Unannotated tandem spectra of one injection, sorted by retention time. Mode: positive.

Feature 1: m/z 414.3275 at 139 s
#Mass,Abund
107.084,72
109.099,78
114.089,110
121.100,101
124.111,92
126.127,138
133.100,121
145.100,91
147.116,235
151.110,58
157.100,322
159.116,246
161.131,206
171.116,97
173.132,78
175.111,176
197.132,81
211.147,73
213.163,56
253.194,1000
254.199,203
255.210,133
271.205,773
272.210,159
273.221,172
396.326,939
397.328,260
398.341,149

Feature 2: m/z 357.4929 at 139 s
#Mass,Abund
98.972,100
107.084,111
119.084,107
131.086,133
133.102,158
145.103,124
147.114,211
157.099,319
158.995,148
159.115,240
161.132,106
170.997,218
173.133,152
189.006,205
199.148,115
201.007,440
213.007,137
219.017,516
225.008,105
237.027,1000
238.025,188
245.035,157
253.194,276
255.041,98
261.030,283
279.039,342
321.048,124
345.050,216

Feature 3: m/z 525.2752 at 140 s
#Mass,Abund
85.027,86
97.027,157
115.037,197
124.110,128
126.127,149
127.036,124
145.048,321
147.115,144
157.101,261
159.116,120
161.131,101
163.058,98
253.194,489
255.210,88
271.204,161
396.327,95
414.336,1000
415.340,250
416.351,329
417.356,96
456.198,360
456.701,154
457.203,106
461.745,154
479.139,201
518.758,568
519.257,344
519.758,159

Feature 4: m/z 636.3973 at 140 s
#Mass,Abund
131.084,38
147.116,33
149.095,114
161.131,79
163.111,59
255.210,438
256.213,88
273.221,65
435.273,294
436.277,72
547.362,173
548.366,61
558.378,69
559.373,34
576.389,1000
577.392,355
578.395,66
618.399,103
619.402,38

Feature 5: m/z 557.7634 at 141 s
#Mass,Abund
131.084,60
145.049,56
149.095,144
161.131,143
162.132,31
163.111,75
255.210,94
273.222,44
414.335,78
435.272,31
457.206,636
457.708,295
458.209,109
474.357,42
479.139,35
513.252,51
518.758,102
519.254,136
519.754,62
527.763,1000
528.265,546
528.768,209
529.271,57
548.769,49
549.272,33

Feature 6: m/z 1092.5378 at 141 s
#Mass,Abund
145.049,73
149.095,50
163.059,83
255.211,87
273.221,80
295.102,39
325.112,34
385.310,34
414.337,38
1003.516,32
1032.539,1000
1033.541,526
1034.544,174
1035.552,37
1074.546,42

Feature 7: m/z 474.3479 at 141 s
#Mass,Abund
121.099,39
131.085,84
135.116,30
140.104,52
145.099,30
147.115,79
149.095,194
159.116,45
161.131,301
162.130,68
163.111,113
173.131,31
255.210,333
256.215,63
273.221,1000
274.225,220
357.277,39
385.309,236
386.311,67
396.325,119
397.323,55
414.337,839
415.338,259
416.343,35
456.347,95
457.352,32

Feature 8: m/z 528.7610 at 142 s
#Mass,Abund
85.027,74
97.027,104
115.038,99
124.111,85
126.127,107
127.038,110
145.048,201
147.116,111
161.132,420
255.210,362
256.214,78
273.222,113
329.083,92
358.172,253
398.341,81
416.352,925
417.355,272
447.744,75
457.206,914
457.707,417
458.208,132
458.361,81
462.750,158
463.253,80
479.137,138
519.767,1000
520.266,659
520.768,237

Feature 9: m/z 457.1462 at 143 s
#Mass,Abund
85.027,422
91.037,39
97.027,656
98.029,32
99.043,51
109.027,149
115.037,604
116.042,33
127.038,646
128.041,49
133.049,195
145.048,1000
146.052,66
163.060,149
193.050,47
211.061,38
223.060,73
241.072,120
259.084,51
295.102,49

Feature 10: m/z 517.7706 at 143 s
#Mass,Abund
85.027,35
97.027,63
115.038,57
127.037,49
145.049,105
161.132,70
163.059,35
255.210,162
256.214,33
273.221,65
398.341,44
416.351,1000
417.355,289
418.358,44

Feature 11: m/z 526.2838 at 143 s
#Mass,Abund
85.026,64
97.027,108
115.038,120
126.127,93
127.038,130
145.049,245
147.115,92
161.132,406
163.059,80
255.211,384
256.214,78
273.222,114
329.083,84
358.172,206
398.342,89
416.352,1000
417.355,285
447.745,77
453.746,67
457.206,904
457.708,343
458.211,65
462.751,188
463.252,81
479.137,118
519.767,998
520.266,587
520.767,166

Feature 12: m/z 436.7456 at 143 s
#Mass,Abund
97.027,41
147.115,33
161.132,81
255.210,117
273.221,90
398.343,75
416.352,1000
417.355,303
418.358,35

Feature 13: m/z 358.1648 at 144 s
#Mass,Abund
97.027,140
98.974,264
105.068,155
114.090,105
121.098,108
145.100,176
147.115,276
158.995,251
159.115,144
161.016,113
161.132,939
162.134,146
170.994,156
173.131,207
177.007,271
182.034,117
189.007,156
191.038,144
201.006,497
219.017,675
237.029,1000
243.019,110
255.211,518
256.212,112
261.027,306
273.220,255
279.040,340
316.263,106

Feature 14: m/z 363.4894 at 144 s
#Mass,Abund
97.027,164
132.959,124
145.102,126
158.973,227
159.118,133
161.132,617
168.956,109
173.132,198
174.970,171
176.981,172
186.969,310
198.965,246
204.979,208
210.967,150
216.979,422
232.995,120
234.989,1000
252.997,177
255.210,429
273.225,144
277.001,686
278.005,127
279.005,117
289.002,142
291.014,135
313.000,263
316.260,206
339.217,109

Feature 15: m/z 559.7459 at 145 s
#Mass,Abund
149.095,326
161.131,447
163.110,191
201.009,117
219.017,117
237.025,262
255.211,255
317.685,106
326.692,138
345.051,109
363.061,344
389.708,281
416.352,605
417.354,159
457.207,787
457.708,448
470.732,245
471.229,108
518.754,139
519.256,164
519.750,135
527.764,1000
528.265,709
528.770,462
529.269,133
536.757,409
537.256,116
557.771,139

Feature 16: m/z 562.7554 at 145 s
#Mass,Abund
145.052,125
147.116,138
159.114,123
161.131,185
177.006,109
182.034,98
201.006,144
219.017,196
237.028,377
255.211,294
276.991,117
279.040,138
297.031,99
345.044,134
363.060,451
364.064,110
379.034,95
381.072,173
389.708,99
398.342,161
416.353,1000
417.353,387
470.734,214
471.224,173
528.769,206
529.268,166
537.251,97
560.396,123

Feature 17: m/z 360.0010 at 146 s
#Mass,Abund
97.025,133
98.974,168
105.067,162
116.989,110
146.993,100
147.115,203
158.994,266
159.116,140
161.010,167
161.132,702
170.994,115
173.132,256
177.007,188
189.010,120
201.009,419
213.007,161
219.016,680
225.009,125
237.029,1000
255.214,438
256.213,120
261.029,224
273.030,102
273.221,113
279.039,380
285.025,104
316.271,102
345.055,170

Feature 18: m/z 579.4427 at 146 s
#Mass,Abund
114.090,108
124.111,32
126.126,72
145.049,40
145.100,53
147.116,128
159.116,75
161.131,307
162.135,52
173.133,49
255.210,1000
256.213,178
273.221,115
435.273,194
436.279,60
560.394,582
561.396,224
562.397,44
576.390,56
577.391,49

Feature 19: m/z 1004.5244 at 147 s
#Mass,Abund
114.090,145
115.039,169
133.049,199
145.049,210
163.064,112
229.069,120
241.068,115
255.213,426
273.219,323
295.102,131
398.343,277
399.343,157
416.353,1000
417.357,312
435.278,205
578.406,232
579.410,125
986.532,187
1002.522,174

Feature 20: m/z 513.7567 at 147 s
#Mass,Abund
91.053,47
97.028,100
105.067,51
109.102,43
114.090,46
115.036,84
124.112,80
126.126,75
127.037,63
145.051,66
145.101,47
147.043,55
147.115,101
149.131,49
159.118,47
161.133,298
162.135,61
173.133,45
255.212,149
256.214,70
398.341,64
416.349,430
442.198,158
442.698,65
449.128,99
504.760,146
505.263,63
513.763,1000

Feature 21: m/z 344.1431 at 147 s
#Mass,Abund
91.053,50
117.031,199
119.048,47
145.026,856
146.030,131
149.057,243
151.075,170
177.003,34
177.053,1000
178.057,77

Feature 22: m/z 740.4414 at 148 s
#Mass,Abund
114.090,147
126.126,68
127.038,132
145.047,217
147.116,102
159.115,56
161.133,195
163.060,125
255.210,1000
256.213,247
273.222,179
416.354,92
597.326,96
722.447,577
723.447,206
724.449,70

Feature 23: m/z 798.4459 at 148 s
#Mass,Abund
97.028,47
127.037,58
145.051,70
145.100,51
149.093,130
159.112,53
161.137,81
163.118,54
164.065,51
255.209,389
256.224,71
273.221,114
414.344,46
453.191,44
540.016,64
597.326,77
598.330,98
622.022,64
709.422,102
710.418,79
711.423,43
720.434,55
721.443,50
738.442,1000
739.445,392
740.443,98
780.454,111
781.458,75

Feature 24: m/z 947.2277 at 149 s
#Mass,Abund
147.065,73
167.075,57
177.056,57
207.060,176
273.035,64
280.105,69
301.033,543
302.039,79
303.041,57
303.085,97
353.036,129
371.038,97
397.047,63
467.060,76
479.098,247
480.090,69
485.074,330
486.074,79
507.097,79
537.092,60
621.131,227
622.023,64
622.138,74
639.132,1000
640.075,99
640.133,332
641.139,73
681.148,64

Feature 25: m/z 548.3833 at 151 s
#Mass,Abund
114.088,105
121.100,60
124.111,59
126.121,92
127.036,77
131.085,79
133.049,59
135.116,64
145.047,94
145.099,54
147.117,107
159.115,68
161.135,341
162.134,98
163.110,56
173.125,49
242.068,50
255.211,1000
256.218,170
273.224,126
323.091,48
405.269,294
414.335,55
416.347,219
494.008,60
530.386,854
531.392,293
532.396,68

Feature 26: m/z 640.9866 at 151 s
#Mass,Abund
121.100,57
137.060,85
138.054,60
148.044,96
161.048,69
177.049,96
186.147,55
207.064,71
209.116,62
228.970,76
229.090,67
255.218,79
257.048,113
272.126,101
323.090,60
337.205,101
351.959,60
354.134,59
455.990,84
462.195,76
504.167,89
518.011,64
577.389,138
578.401,75
582.008,106
601.955,82
602.022,1000
603.029,139

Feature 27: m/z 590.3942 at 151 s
#Mass,Abund
343.164,1000
344.173,354
466.235,120
467.242,85

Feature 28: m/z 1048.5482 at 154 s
#Mass,Abund
128.067,307
140.139,417
145.049,547
241.069,307
255.211,1000
293.100,307
299.087,362
325.116,465
412.356,394
430.369,406
431.369,728
622.024,736
924.978,362
1030.539,594
1031.560,315
1032.566,323
1046.559,662

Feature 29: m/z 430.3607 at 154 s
#Mass,Abund
84.077,36
123.082,33
126.126,39
133.100,41
134.101,21
140.138,43
145.049,21
147.112,40
157.106,26
159.116,30
161.130,113
162.135,23
165.994,22
171.117,23
174.133,27
187.111,26
255.212,65
256.215,25
269.189,29
271.208,26
273.220,122
285.184,65
287.207,21
410.304,54
412.345,132
413.365,56
428.311,84
430.365,1000

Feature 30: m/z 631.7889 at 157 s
#Mass,Abund
93.066,60
97.028,56
105.069,71
107.083,60
119.046,53
124.111,58
126.127,51
127.037,49
145.100,52
147.044,58
147.116,61
159.116,83
161.130,157
175.036,229
183.065,50
207.064,1000
208.066,105
219.015,48
255.209,90
329.088,64
369.123,69
416.349,359
417.361,171
479.140,81
560.240,47
578.404,92
622.802,95
623.294,73

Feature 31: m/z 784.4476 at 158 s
#Mass,Abund
114.089,53
126.126,67
145.099,60
147.043,42
161.129,32
175.043,70
177.050,42
207.064,1000
208.069,146
255.210,381
256.215,32
273.220,102
307.092,52
325.107,365
326.115,58
351.087,102
369.115,208
370.124,42
462.193,148
463.204,33
488.171,53
625.254,43
641.321,90
642.328,49
766.403,42
766.449,151
767.462,70
768.458,33

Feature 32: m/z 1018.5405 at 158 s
#Mass,Abund
187.024,557
207.065,760
243.099,513
251.083,779
369.135,532
416.345,1000
578.394,494
622.044,506
965.484,532
1016.561,506

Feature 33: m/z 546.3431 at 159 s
#Mass,Abund
110.070,264
156.076,1000
157.080,68
319.242,63
337.251,143
338.254,43
446.315,40
492.321,339
493.325,131
510.331,364
511.335,128
512.342,32
528.342,283
529.342,89

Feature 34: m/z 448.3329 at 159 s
#Mass,Abund
93.068,99
126.127,187
131.085,138
133.098,128
145.100,235
147.117,190
159.117,153
161.095,84
161.129,198
171.117,92
173.130,253
174.135,132
186.138,85
187.146,153
191.104,107
193.123,95
213.160,79
227.178,238
231.137,126
251.178,156
269.186,201
275.201,105
287.200,1000
288.205,165
305.210,426
306.216,93
430.331,987
431.327,398

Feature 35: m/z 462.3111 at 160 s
#Mass,Abund
96.084,63
114.090,268
126.127,157
129.069,71
145.097,108
147.117,87
161.128,137
179.105,111
195.121,79
213.162,129
219.131,63
237.161,69
239.177,74
255.172,252
257.186,77
269.196,62
273.184,1000
274.186,196
281.173,94
283.170,244
284.169,62
301.181,833
302.183,221
319.187,133
444.197,70
444.314,810
445.310,102
446.312,76

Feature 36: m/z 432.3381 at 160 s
#Mass,Abund
119.079,67
123.115,54
131.084,63
141.113,55
142.124,60
143.085,59
147.115,201
149.094,59
159.117,75
161.132,399
162.129,66
163.104,94
166.125,70
171.108,57
176.033,64
195.021,71
253.193,133
255.209,458
256.213,110
273.221,935
274.217,91
385.311,81
414.281,75
414.336,1000
415.340,502
416.345,63
430.329,106
432.345,307

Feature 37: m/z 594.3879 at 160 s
#Mass,Abund
91.037,107
109.029,100
121.064,157
122.066,83
126.125,153
140.103,130
147.115,174
161.133,399
164.073,92
173.130,87
201.054,511
223.072,98
227.188,94
255.209,942
256.219,136
257.221,86
267.102,140
293.082,625
294.078,132
336.088,159
430.166,523
431.168,102
435.273,155
458.163,85
459.166,84
576.391,1000
577.396,444
592.395,276

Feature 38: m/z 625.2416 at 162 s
#Mass,Abund
201.054,53
323.091,49
393.970,43
455.988,35
460.175,46
475.995,44
477.990,66
540.007,168
541.010,41
558.018,49
622.029,1000
623.033,354

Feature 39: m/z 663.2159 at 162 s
#Mass,Abund
133.075,263
207.065,696
224.967,285
276.077,251
288.058,303
345.158,331
357.157,316
390.127,254
441.119,241
459.118,244
602.021,1000
621.928,439
622.033,765

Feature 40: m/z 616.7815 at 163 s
#Mass,Abund
97.033,80
124.106,80
133.097,81
145.022,98
145.046,111
145.097,111
161.129,198
177.051,1000
223.060,123
253.191,128
255.212,193
273.223,133
304.162,78
311.954,89
339.105,105
340.228,121
351.950,85
398.337,84
415.972,115
416.353,392
417.361,193
475.996,126
477.983,86
540.000,206
558.032,138
578.405,250
608.296,124
615.245,87

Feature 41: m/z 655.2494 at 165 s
#Mass,Abund
121.065,113
151.076,220
177.054,146
181.047,92
201.053,635
202.059,80
231.063,400
235.004,86
267.105,110
291.061,71
293.081,110
297.110,240
298.118,98
321.076,358
323.091,1000
324.098,118
325.109,252
349.073,104
351.092,72
353.104,228
364.127,100
460.173,182
488.166,199
489.167,79
490.181,184
491.203,99
518.184,185
519.188,88

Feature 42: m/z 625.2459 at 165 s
#Mass,Abund
201.054,31
393.971,42
455.988,34
475.992,39
477.989,67
540.006,149
541.009,39
558.017,49
622.030,1000
623.033,339

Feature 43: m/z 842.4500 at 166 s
#Mass,Abund
149.057,802
177.054,644
181.086,783
314.132,585
488.149,585
529.162,579
840.433,1000

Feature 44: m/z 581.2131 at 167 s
#Mass,Abund
126.128,54
147.044,33
147.118,55
149.094,47
149.132,35
159.116,45
161.134,63
173.129,52
201.052,36
229.145,44
247.074,62
255.209,260
256.216,93
263.068,47
265.088,205
266.092,47
267.104,37
273.225,61
275.202,33
291.064,107
402.171,46
403.164,43
435.276,81
436.274,49
560.394,205
561.398,101
578.404,1000
579.408,643

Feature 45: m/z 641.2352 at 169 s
#Mass,Abund
121.064,70
137.057,36
162.053,30
164.072,31
175.037,42
177.056,40
201.054,141
233.059,30
265.084,122
270.113,77
293.082,247
294.091,40
297.112,48
307.096,318
308.100,85
323.089,76
325.106,1000
326.111,203
351.086,621
352.090,148
380.112,69
460.178,49
462.191,114
463.193,49
486.156,48
488.170,33
602.027,55

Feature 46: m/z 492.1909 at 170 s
#Mass,Abund
103.053,99
121.065,566
137.057,458
201.054,688
202.056,141
213.052,139
233.061,181
249.091,112
265.085,396
277.085,498
278.093,97
279.095,111
290.059,190
293.081,441
294.087,182
297.115,203
305.079,1000
306.089,161
307.096,256
308.105,94
309.112,177
310.081,116
319.098,97
322.084,166
325.105,519
337.108,554
338.107,161
462.184,145

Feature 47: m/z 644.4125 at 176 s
#Mass,Abund
110.072,625
121.059,272
137.056,203
149.061,230
150.059,187
156.076,487
175.037,465
201.053,199
254.150,700
263.070,162
264.072,154
293.083,148
308.068,1000
309.078,279
309.169,169
310.080,185
324.093,172
325.107,158
351.087,840
352.087,506
489.166,320
492.320,399
510.342,234
546.355,231
602.035,289
608.407,337
626.421,621
627.413,359

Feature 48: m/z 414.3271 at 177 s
#Mass,Abund
79.053,122
84.082,139
107.087,199
112.075,1000
123.040,110
125.095,146
126.130,194
145.049,124
145.097,134
147.115,382
157.096,126
159.114,198
161.133,584
177.085,112
249.049,113
253.197,119
255.212,368
259.119,115
271.207,154
273.218,413
285.099,137
298.169,113
313.203,181
339.217,119
367.184,185
396.328,124
397.337,136
399.342,122

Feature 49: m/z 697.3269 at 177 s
#Mass,Abund
109.068,187
121.066,214
123.040,272
123.082,290
255.210,343
286.273,200
298.947,182
321.163,230
329.023,177
339.137,249
412.132,212
469.204,1000
470.201,313
547.381,224
558.025,249
576.374,228

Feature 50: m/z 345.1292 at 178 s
#Mass,Abund
165.069,227
166.077,670
167.080,96
193.075,39
201.045,1000
202.049,147
203.042,217

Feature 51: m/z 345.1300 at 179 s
#Mass,Abund
102.069,33
165.068,319
166.076,639
167.080,92
193.078,61
201.045,1000
202.050,150
203.044,236

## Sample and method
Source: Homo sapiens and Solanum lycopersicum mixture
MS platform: maXis
Extract: 70/30 methanol/water, SPE Oasis HLB
Serum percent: 25
Material: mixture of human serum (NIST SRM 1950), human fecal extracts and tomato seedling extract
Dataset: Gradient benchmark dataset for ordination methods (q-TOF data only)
